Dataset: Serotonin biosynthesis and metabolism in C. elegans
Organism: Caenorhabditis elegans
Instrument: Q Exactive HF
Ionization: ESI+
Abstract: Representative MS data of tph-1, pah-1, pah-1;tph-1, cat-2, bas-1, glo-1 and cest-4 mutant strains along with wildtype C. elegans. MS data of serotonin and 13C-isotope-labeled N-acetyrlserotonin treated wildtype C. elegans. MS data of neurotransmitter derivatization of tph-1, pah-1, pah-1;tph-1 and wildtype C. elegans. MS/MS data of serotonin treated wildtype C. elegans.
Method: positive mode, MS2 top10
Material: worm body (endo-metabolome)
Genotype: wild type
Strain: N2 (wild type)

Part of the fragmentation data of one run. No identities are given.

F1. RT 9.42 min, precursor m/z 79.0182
| m/z | rel. int. |
|---|---|
| 63.9983 | 999 |
| 79.0216 | 893 |
| 56.9654 | 696 |
| 53.0392 | 546 |
| 67.5104 | 259 |
| 61.0112 | 255 |
| 53.0028 | 183 |
| 76.5156 | 140 |
| 51.0235 | 110 |
| 74.9379 | 101 |
| 57.9354 | 93 |
| 62.0191 | 88 |
| 55.0185 | 81 |
| 58.5051 | 67 |
| 77.0391 | 51 |
| 68.9647 | 45 |
| 59.3330 | 43 |
| 62.7040 | 39 |
| 62.9906 | 38 |
| 76.8036 | 38 |
| 69.0376 | 37 |
| 50.1401 | 36 |
| 66.7564 | 33 |

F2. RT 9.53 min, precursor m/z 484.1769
| m/z | rel. int. |
|---|---|
| 484.1774 | 999 |
| 325.1083 | 834 |
| 160.0759 | 160 |

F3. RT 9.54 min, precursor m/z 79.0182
| m/z | rel. int. |
|---|---|
| 63.9983 | 999 |
| 79.0216 | 967 |
| 56.9654 | 697 |
| 53.0392 | 466 |
| 53.0028 | 242 |
| 61.0112 | 196 |
| 67.5103 | 193 |
| 76.5155 | 162 |
| 62.0190 | 103 |
| 51.0235 | 94 |
| 57.9355 | 91 |
| 58.5052 | 80 |
| 74.9380 | 71 |
| 77.0389 | 70 |
| 51.7577 | 43 |
| 58.7124 | 43 |
| 67.9965 | 40 |
| 64.8898 | 40 |
| 66.1126 | 38 |
| 59.2850 | 38 |
| 66.4874 | 36 |
| 62.0569 | 36 |
| 58.1335 | 35 |
| 57.8190 | 34 |

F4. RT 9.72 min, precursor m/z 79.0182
| m/z | rel. int. |
|---|---|
| 63.9983 | 999 |
| 79.0216 | 898 |
| 56.9654 | 591 |
| 53.0392 | 557 |
| 67.5104 | 265 |
| 61.0113 | 214 |
| 53.0028 | 136 |
| 62.0190 | 112 |
| 76.5156 | 101 |
| 58.5052 | 76 |
| 57.9354 | 65 |
| 51.0236 | 58 |
| 74.9380 | 56 |
| 77.0391 | 42 |
| 67.6532 | 36 |
| 61.7941 | 36 |
| 68.1200 | 34 |
| 59.2286 | 34 |
| 62.5508 | 33 |

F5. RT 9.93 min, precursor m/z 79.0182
| m/z | rel. int. |
|---|---|
| 79.0216 | 999 |
| 63.9983 | 943 |
| 56.9654 | 583 |
| 53.0392 | 532 |
| 53.0029 | 224 |
| 61.0112 | 204 |
| 67.5104 | 189 |
| 76.5154 | 118 |
| 51.0236 | 93 |
| 62.0191 | 78 |
| 57.9354 | 73 |
| 55.0184 | 65 |
| 77.0391 | 47 |
| 61.0917 | 43 |
| 55.9394 | 42 |
| 52.0314 | 38 |
| 55.6590 | 36 |
| 56.9273 | 34 |

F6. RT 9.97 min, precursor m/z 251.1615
| m/z | rel. int. |
|---|---|
| 251.1617 | 999 |
| 183.0535 | 503 |
| 182.0495 | 485 |
| 98.9843 | 303 |
| 69.0704 | 100 |
| 195.0537 | 84 |
| 183.0468 | 84 |
| 70.0738 | 51 |
| 233.1514 | 46 |
| 194.0494 | 45 |

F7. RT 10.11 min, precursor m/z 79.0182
| m/z | rel. int. |
|---|---|
| 63.9983 | 999 |
| 79.0216 | 986 |
| 56.9654 | 554 |
| 53.0392 | 420 |
| 61.0112 | 315 |
| 67.5104 | 291 |
| 53.0028 | 195 |
| 76.5157 | 112 |
| 62.0191 | 79 |
| 51.0236 | 77 |
| 74.9380 | 64 |
| 55.0185 | 44 |
| 77.0390 | 44 |
| 53.9981 | 39 |
| 62.2401 | 37 |
| 62.1157 | 34 |
| 54.2933 | 32 |
| 50.0157 | 32 |
| 56.3679 | 32 |

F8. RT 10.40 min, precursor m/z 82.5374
| m/z | rel. int. |
|---|---|
| 55.0549 | 999 |
| 71.0296 | 129 |
| 80.0579 | 99 |
| 53.0028 | 93 |
| 80.0348 | 78 |
| 58.9984 | 49 |
| 53.0392 | 45 |

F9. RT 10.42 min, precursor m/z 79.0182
| m/z | rel. int. |
|---|---|
| 79.0216 | 999 |
| 63.9983 | 991 |
| 53.0392 | 462 |
| 56.9654 | 409 |
| 53.0028 | 300 |
| 61.0112 | 260 |
| 67.5103 | 130 |
| 76.5155 | 91 |
| 51.0235 | 75 |
| 62.0190 | 69 |
| 77.0389 | 48 |
| 57.9354 | 47 |
| 55.0185 | 43 |
| 56.4643 | 42 |
| 74.9585 | 42 |
| 63.4227 | 39 |
| 57.4226 | 36 |
| 63.4184 | 36 |
| 53.3307 | 34 |
| 53.8893 | 32 |

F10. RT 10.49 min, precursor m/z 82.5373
| m/z | rel. int. |
|---|---|
| 55.0549 | 999 |
| 71.0295 | 200 |
| 53.0028 | 105 |
| 80.0579 | 75 |
| 80.0347 | 59 |
| 53.0392 | 47 |
| 58.9984 | 33 |
| 77.0086 | 33 |

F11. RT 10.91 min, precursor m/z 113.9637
| m/z | rel. int. |
|---|---|
| 91.0576 | 999 |
| 72.9375 | 979 |
| 71.0295 | 851 |
| 90.9479 | 579 |
| 73.0472 | 519 |
| 80.0347 | 225 |
| 113.9638 | 109 |
| 108.9583 | 64 |
| 96.0810 | 53 |
| 69.0703 | 46 |
| 62.0243 | 44 |
| 79.0546 | 40 |
| 100.0245 | 33 |

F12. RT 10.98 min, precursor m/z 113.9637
| m/z | rel. int. |
|---|---|
| 91.0576 | 999 |
| 72.9375 | 930 |
| 71.0295 | 877 |
| 90.9479 | 602 |
| 73.0472 | 521 |
| 80.0347 | 327 |
| 113.9637 | 97 |
| 108.9584 | 80 |
| 79.0545 | 57 |
| 69.0704 | 40 |
| 96.0811 | 35 |
| 62.0243 | 32 |

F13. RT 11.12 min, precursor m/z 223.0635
| m/z | rel. int. |
|---|---|
| 223.0638 | 999 |
| 121.1012 | 115 |
| 147.1170 | 110 |
| 95.0856 | 94 |
| 207.0320 | 94 |
| 81.0701 | 91 |
| 107.0857 | 90 |
| 123.0805 | 75 |
| 93.0701 | 65 |
| 97.0649 | 55 |
| 165.1280 | 54 |
| 187.1483 | 53 |
| 135.0803 | 50 |
| 119.0856 | 44 |
| 199.9972 | 41 |
| 57.0705 | 39 |
| 205.1588 | 39 |
| 85.0651 | 38 |
| 176.9810 | 38 |
| 105.0703 | 38 |
| 93.0367 | 37 |
| 105.0336 | 37 |
| 83.0858 | 36 |
| 173.1530 | 36 |
| 71.0496 | 36 |
| 140.9620 | 35 |
| 169.0640 | 35 |
| 145.1016 | 33 |

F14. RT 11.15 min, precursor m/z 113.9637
| m/z | rel. int. |
|---|---|
| 91.0576 | 999 |
| 71.0295 | 739 |
| 72.9376 | 730 |
| 90.9479 | 485 |
| 73.0472 | 468 |
| 80.0347 | 230 |
| 113.9638 | 85 |
| 108.9584 | 52 |
| 79.0546 | 45 |
| 91.0014 | 41 |
| 55.0549 | 33 |
| 69.0704 | 32 |
| 62.0243 | 31 |
| 96.0810 | 30 |

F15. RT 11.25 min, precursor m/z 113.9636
| m/z | rel. int. |
|---|---|
| 91.0576 | 999 |
| 71.0295 | 728 |
| 72.9375 | 624 |
| 73.0472 | 469 |
| 90.9479 | 391 |
| 80.0347 | 246 |
| 113.9637 | 55 |
| 79.0546 | 50 |
| 108.9583 | 49 |
| 96.0809 | 39 |

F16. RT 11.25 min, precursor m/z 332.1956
| m/z | rel. int. |
|---|---|
| 289.1538 | 999 |
| 332.1957 | 859 |
| 120.9661 | 107 |
| 308.9003 | 43 |
| 92.0331 | 38 |
| 312.9037 | 38 |
| 145.9982 | 37 |
| 170.1537 | 32 |
| 233.9465 | 31 |
| 135.1723 | 31 |

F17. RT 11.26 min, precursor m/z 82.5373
| m/z | rel. int. |
|---|---|
| 55.0549 | 999 |
| 71.0295 | 139 |
| 80.0579 | 103 |
| 53.0028 | 78 |
| 80.0348 | 68 |
| 53.0392 | 38 |
| 77.0088 | 32 |

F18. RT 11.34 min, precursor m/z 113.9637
| m/z | rel. int. |
|---|---|
| 91.0576 | 999 |
| 71.0295 | 713 |
| 72.9376 | 568 |
| 73.0472 | 460 |
| 90.9479 | 390 |
| 80.0347 | 220 |
| 113.9638 | 69 |
| 108.9584 | 42 |
| 79.0546 | 37 |
| 96.0810 | 33 |

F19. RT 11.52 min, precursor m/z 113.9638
| m/z | rel. int. |
|---|---|
| 91.0576 | 999 |
| 71.0296 | 731 |
| 72.9376 | 566 |
| 73.0472 | 472 |
| 90.9480 | 361 |
| 80.0348 | 222 |
| 113.9639 | 63 |
| 108.9584 | 44 |
| 79.0546 | 37 |
| 69.0704 | 32 |

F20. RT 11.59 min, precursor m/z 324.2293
| m/z | rel. int. |
|---|---|
| 58.0657 | 999 |
| 324.2299 | 110 |
| 301.0583 | 101 |

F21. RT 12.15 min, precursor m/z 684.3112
| m/z | rel. int. |
|---|---|
| 195.0032 | 999 |
| 357.0558 | 980 |
| 684.3116 | 478 |
| 277.0893 | 78 |
| 176.9922 | 33 |

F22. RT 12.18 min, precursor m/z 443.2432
| m/z | rel. int. |
|---|---|
| 443.2442 | 999 |
| 125.0211 | 166 |
| 141.0343 | 129 |
| 184.0735 | 85 |
| 139.0368 | 50 |
| 302.2489 | 37 |
| 181.0840 | 31 |
| 195.1002 | 30 |
| 179.1043 | 29 |
| 211.0760 | 25 |
| 160.0762 | 25 |
| 138.0286 | 24 |
| 241.1050 | 24 |
| 209.1154 | 24 |
| 165.0890 | 22 |
| 167.0684 | 20 |
| 109.0260 | 20 |
| 193.1201 | 20 |
| 197.0972 | 19 |
| 299.1293 | 19 |
| 155.0501 | 19 |
| 406.1204 | 18 |
| 80.0236 | 18 |
| 239.1076 | 17 |
| 281.1169 | 17 |
| 414.6746 | 17 |
| 429.3179 | 17 |
| 142.1862 | 17 |

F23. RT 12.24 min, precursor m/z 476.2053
| m/z | rel. int. |
|---|---|
| 420.1824 | 999 |
| 210.9771 | 702 |
| 402.1725 | 188 |
| 322.2046 | 139 |
| 266.2476 | 126 |
| 304.2633 | 111 |
| 172.9523 | 110 |
| 154.9419 | 92 |
| 136.9313 | 62 |
| 184.0737 | 40 |
| 190.9630 | 36 |
| 62.0606 | 33 |

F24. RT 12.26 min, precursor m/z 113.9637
| m/z | rel. int. |
|---|---|
| 71.0296 | 999 |
| 72.9376 | 551 |
| 90.9480 | 352 |
| 80.0347 | 351 |
| 91.0576 | 205 |
| 73.0473 | 96 |
| 113.9638 | 64 |
| 79.0545 | 58 |
| 62.0243 | 40 |
| 100.0245 | 40 |
| 96.0810 | 39 |
| 108.9584 | 38 |
| 91.0014 | 38 |
| 55.0548 | 37 |

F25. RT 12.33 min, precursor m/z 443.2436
| m/z | rel. int. |
|---|---|
| 443.2443 | 999 |
| 125.0210 | 170 |
| 402.1712 | 140 |
| 141.0345 | 120 |
| 184.0732 | 109 |
| 139.0369 | 40 |
| 209.0793 | 37 |
| 223.1306 | 34 |
| 181.0843 | 32 |
| 420.1827 | 29 |
| 155.0500 | 29 |
| 193.1203 | 28 |
| 137.0574 | 25 |
| 211.0949 | 25 |
| 123.0419 | 25 |
| 299.1271 | 23 |
| 315.1244 | 23 |
| 207.1364 | 22 |
| 197.0789 | 21 |
| 223.0945 | 21 |
| 179.0685 | 21 |
| 209.1157 | 21 |
| 167.0682 | 20 |
| 153.0524 | 20 |
| 207.1000 | 20 |
| 181.8963 | 20 |
| 327.1578 | 20 |
| 264.9516 | 19 |

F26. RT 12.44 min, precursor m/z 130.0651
| m/z | rel. int. |
|---|---|
| 130.0652 | 999 |
| 87.0043 | 353 |
| 113.9638 | 118 |
| 84.0447 | 89 |
| 96.0095 | 68 |
| 77.9992 | 20 |
| 84.0812 | 17 |
| 112.9669 | 17 |
| 103.0544 | 16 |

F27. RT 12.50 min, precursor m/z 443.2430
| m/z | rel. int. |
|---|---|
| 443.2439 | 999 |
| 125.0211 | 153 |
| 184.0734 | 142 |
| 141.0345 | 91 |
| 160.0760 | 51 |
| 139.0368 | 33 |
| 155.0501 | 33 |
| 315.1237 | 29 |
| 195.0995 | 28 |
| 253.1415 | 28 |
| 221.1511 | 27 |
| 207.0995 | 26 |
| 340.8213 | 24 |
| 125.0250 | 24 |
| 119.0219 | 23 |
| 323.1840 | 23 |
| 89.0991 | 23 |
| 364.7812 | 22 |
| 114.8783 | 22 |
| 73.9115 | 21 |

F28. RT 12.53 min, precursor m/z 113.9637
| m/z | rel. int. |
|---|---|
| 71.0295 | 999 |
| 72.9375 | 481 |
| 80.0347 | 330 |
| 90.9479 | 305 |
| 91.0576 | 163 |
| 73.0472 | 75 |
| 113.9638 | 49 |
| 62.0242 | 40 |
| 91.0014 | 38 |
| 79.0546 | 35 |
| 96.0809 | 33 |
| 100.0245 | 32 |

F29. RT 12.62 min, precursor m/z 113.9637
| m/z | rel. int. |
|---|---|
| 71.0296 | 999 |
| 72.9376 | 479 |
| 80.0348 | 323 |
| 90.9480 | 310 |
| 91.0576 | 190 |
| 73.0473 | 93 |
| 113.9638 | 59 |
| 108.9584 | 42 |
| 100.0245 | 39 |
| 79.0547 | 37 |
| 91.0014 | 33 |
| 96.0810 | 32 |
| 55.0548 | 32 |
| 69.0704 | 30 |

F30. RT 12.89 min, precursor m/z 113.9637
| m/z | rel. int. |
|---|---|
| 71.0296 | 999 |
| 72.9376 | 496 |
| 80.0347 | 323 |
| 90.9480 | 286 |
| 91.0576 | 182 |
| 73.0472 | 88 |
| 113.9638 | 54 |
| 91.0015 | 48 |
| 62.0243 | 40 |
| 69.0704 | 40 |
| 79.0546 | 39 |
| 100.0246 | 36 |
| 73.0652 | 36 |
